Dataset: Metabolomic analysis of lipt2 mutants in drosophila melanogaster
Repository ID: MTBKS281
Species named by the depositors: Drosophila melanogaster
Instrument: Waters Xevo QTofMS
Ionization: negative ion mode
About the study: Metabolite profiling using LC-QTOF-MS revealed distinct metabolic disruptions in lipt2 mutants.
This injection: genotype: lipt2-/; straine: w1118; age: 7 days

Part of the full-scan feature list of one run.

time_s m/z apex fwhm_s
904 391.291 8.8e1 6
904 437.113 5.9e1 8
904 200.096 5.8e1 8
904 305.212 5.5e1 4
904 199.169 3.0e3 3
904 522.284 2.5e2 4
904 597.299 1.0e2 4
904 339.199 6.7e1 3
904 337.207 5.6e1 6
904 598.310 4.7e1 4
905 250.143 1.6e2 3
905 439.105 3.8e1 11
906 474.261 3.7e1 5
907 225.184 7.6e2 3
907 205.158 5.0e2 4
907 213.186 7.3e1 4
908 297.244 6.0e1 7
908 450.263 2.9e2 4
908 552.333 4.6e1 4
909 538.316 1.0e2 5
909 774.523 5.5e1 8
909 788.546 3.2e1 15
910 200.860 6.9e1 10
910 230.871 6.7e1 15
911 391.288 1.1e2 20
911 477.288 6.7e1 6
913 476.276 2.5e2 7
913 227.200 3.5e3 3
913 277.217 9.4e2 3
913 273.207 7.7e1 3
913 181.069 3.3e1 4
914 132.944 4.6e1 16
915 217.048 1.5e2 34
915 712.493 6.3e1 7
915 98.940 6.2e1 18
915 135.895 5.9e1 8
915 585.497 5.5e1 5
915 102.934 4.1e1 21
916 253.219 7.1e3 4
916 307.227 8.5e2 3
916 255.231 3.2e2 4
917 241.216 2.4e2 3
917 368.246 3.5e1 9
918 478.292 3.6e2 4
918 559.475 2.3e2 3
918 377.274 1.5e2 31
919 279.232 8.2e3 4
919 317.207 6.0e1 4
919 135.893 5.3e1 3
920 281.245 1.7e2 5
920 181.069 3.1e1 10
920 267.232 2.4e2 3
922 795.595 6.4e1 15
922 128.951 6.0e1 48
922 200.096 4.8e1 20
923 255.231 9.3e3 5
923 256.238 2.0e3 7
923 301.239 2.1e2 4
923 367.244 1.8e2 15
923 512.478 1.2e2 3
923 101.934 1.1e2 20
923 291.213 1.1e2 3
924 381.259 6.8e1 8
924 219.045 4.3e1 13
924 800.551 3.7e1 11
924 383.263 3.3e1 7
925 130.944 1.0e3 43
925 100.934 9.7e2 18
925 281.542 3.1e2 4
925 537.489 2.2e2 4
926 563.504 3.6e2 3
926 317.225 2.2e2 4
926 327.256 1.6e2 4
926 726.539 4.1e1 8
927 281.248 7.9e3 4
927 284.268 5.5e1 7
927 269.248 1.8e2 6
929 439.351 4.9e1 4
930 391.286 1.0e2 16
932 392.285 3.1e1 4
932 738.500 6.1e1 6
935 230.867 7.6e1 5
935 367.240 6.1e1 9
935 202.094 3.4e1 15
936 283.262 3.5e3 6
936 134.895 4.3e2 11
936 283.559 1.3e2 5
936 285.274 1.2e2 5
936 567.535 1.2e2 5
936 329.271 1.2e2 5
936 319.242 7.2e1 4
936 826.551 3.4e1 7
939 309.277 6.2e1 6
941 230.870 9.1e1 47
941 805.482 7.4e1 3
943 688.489 1.3e2 9
943 780.480 7.2e1 3
946 831.510 5.4e1 5
946 776.540 3.5e1 8
952 391.290 3.9e1 7
953 807.501 6.9e1 4
953 782.491 5.1e1 5
953 217.045 4.3e1 14
954 795.599 3.4e1 10
955 311.295 8.5e1 9
955 112.985 5.3e1 6
955 391.283 5.4e1 6
957 217.049 3.4e1 8
957 127.003 3.2e1 22
957 833.511 1.7e2 5
959 714.505 9.5e1 9
960 255.233 7.2e1 10
960 758.496 4.3e1 3
962 859.534 9.5e1 3
962 281.249 3.3e1 4
964 802.553 5.0e1 13
965 784.514 5.6e1 4
969 795.588 4.2e1 32
971 131.944 8.7e1 69
971 132.946 3.4e1 11
971 98.939 3.3e1 11
972 217.048 5.3e1 10
975 255.231 6.9e1 13
976 230.869 9.5e1 8
981 786.525 4.9e1 6
981 255.234 7.9e1 17
982 127.002 3.6e1 16
988 283.261 1.1e2 11
989 230.868 9.0e1 8
990 128.950 4.9e1 6
992 283.265 9.8e1 7
992 255.231 7.2e1 14
994 795.608 4.8e1 8
995 200.858 1.1e2 103
995 230.867 1.0e2 4
998 134.895 8.7e1 32
1004 795.597 4.6e1 8
1004 201.860 3.1e1 6
1005 200.860 9.7e1 6
1006 891.573 3.8e1 4
1007 230.869 1.0e2 22
1007 716.516 6.1e1 11
1007 128.952 4.7e1 23
1008 797.597 3.6e1 13
1009 795.583 4.2e1 6
1009 283.263 9.4e1 13
1011 126.999 3.7e1 6
1012 255.235 7.4e1 10
1013 134.893 6.5e1 5
1013 660.457 5.0e1 7
1016 795.590 4.1e1 6
1016 136.892 3.1e1 4
1018 89.024 1.7e2 44
1018 70.948 9.2e1 9
1018 72.945 7.2e1 8
1018 92.930 5.0e1 8
1018 202.092 4.2e1 5
1019 217.047 9.2e1 3
1020 112.985 2.6e2 3
1020 116.973 1.5e2 2
1020 102.957 8.5e1 5
1020 194.989 5.4e1 3
1021 141.015 4.7e3 4
1021 127.000 1.5e3 4
1021 305.022 7.6e2 3
1021 223.019 6.1e2 3
1021 387.024 4.2e2 2
1021 59.016 3.4e2 6
1021 291.005 3.3e2 3
1021 141.224 2.9e2 3
1021 142.022 2.4e2 4
1021 181.069 1.1e2 4
1022 320.995 4.7e2 3
1022 402.999 4.0e2 3
1022 485.000 2.5e2 3
1022 500.974 2.0e2 3
1022 650.970 8.5e1 3
1022 472.952 5.9e1 5
1023 156.990 8.1e2 5
1023 418.971 2.7e2 3
1023 238.992 2.0e2 4
1023 306.982 2.0e2 4
1023 336.969 1.9e2 3
1023 516.947 1.3e2 3
1023 434.945 1.1e2 3
1023 158.988 6.9e1 5
1023 224.976 5.8e1 3
1023 860.930 3.2e1 3
1024 142.975 1.8e2 6
1025 270.975 3.1e1 3
1026 201.024 1.1e2 4
1026 284.990 6.7e1 6
1026 314.976 4.4e1 8
1026 300.971 4.1e1 3
1027 188.970 2.2e2 8
1027 187.010 7.3e1 3
1027 472.966 3.8e1 6
1027 217.001 1.1e3 5
1027 202.986 7.1e2 6
1027 360.975 2.6e2 4
1027 346.960 1.2e2 4
1027 532.978 7.3e1 3
1027 518.963 6.7e1 3
1027 630.953 3.3e1 5
1027 220.996 3.1e1 6
1028 374.991 2.5e2 4
1028 218.009 7.4e1 5
1030 384.940 4.3e1 8
1030 398.955 3.1e1 9
1030 174.959 4.3e1 6
1032 217.964 1.0e2 9
1032 173.973 5.6e1 11
1033 231.977 1.5e2 11
1034 159.956 3.1e1 6
1034 203.947 3.7e1 8
1037 170.947 3.4e1 8
1037 182.963 1.4e2 15
1037 244.964 1.0e2 15
1037 186.957 5.8e1 13
1037 124.959 3.1e1 8
1038 226.952 8.6e1 16
1039 168.948 5.0e1 12
1039 230.950 3.3e1 13
1039 240.969 2.6e2 11
1039 184.960 8.8e1 16
1039 228.950 6.6e1 11
1039 216.927 4.4e1 9
1047 231.981 3.7e1 4
1050 226.954 3.4e1 10
1074 240.967 3.9e1 5
1080 216.999 4.5e1 10
1080 240.970 4.4e1 17
1086 240.966 3.7e1 28
1090 156.990 1.9e2 71
1096 181.069 3.6e1 14
1107 132.945 3.6e1 11
1109 181.071 4.2e1 49
1111 141.016 1.7e2 72
1111 116.928 7.7e1 80
1111 217.003 5.3e1 19
1118 142.976 5.4e1 6
1126 217.003 4.3e1 8
1128 181.074 3.1e1 8
1130 116.973 3.5e1 28
1132 217.008 3.6e1 4
1132 132.946 3.1e1 34
1143 110.900 5.5e1 53
1144 170.836 3.3e1 17
1152 156.992 6.9e1 8
1152 70.947 3.7e1 37
1153 72.944 3.3e1 27
1171 92.929 3.8e1 50
1174 217.003 3.2e1 6
1179 132.947 3.7e1 31
1180 116.973 3.5e1 11
1181 181.068 3.9e1 11
1191 217.008 4.0e1 5
1191 132.944 3.4e1 9
1195 181.072 3.4e1 5
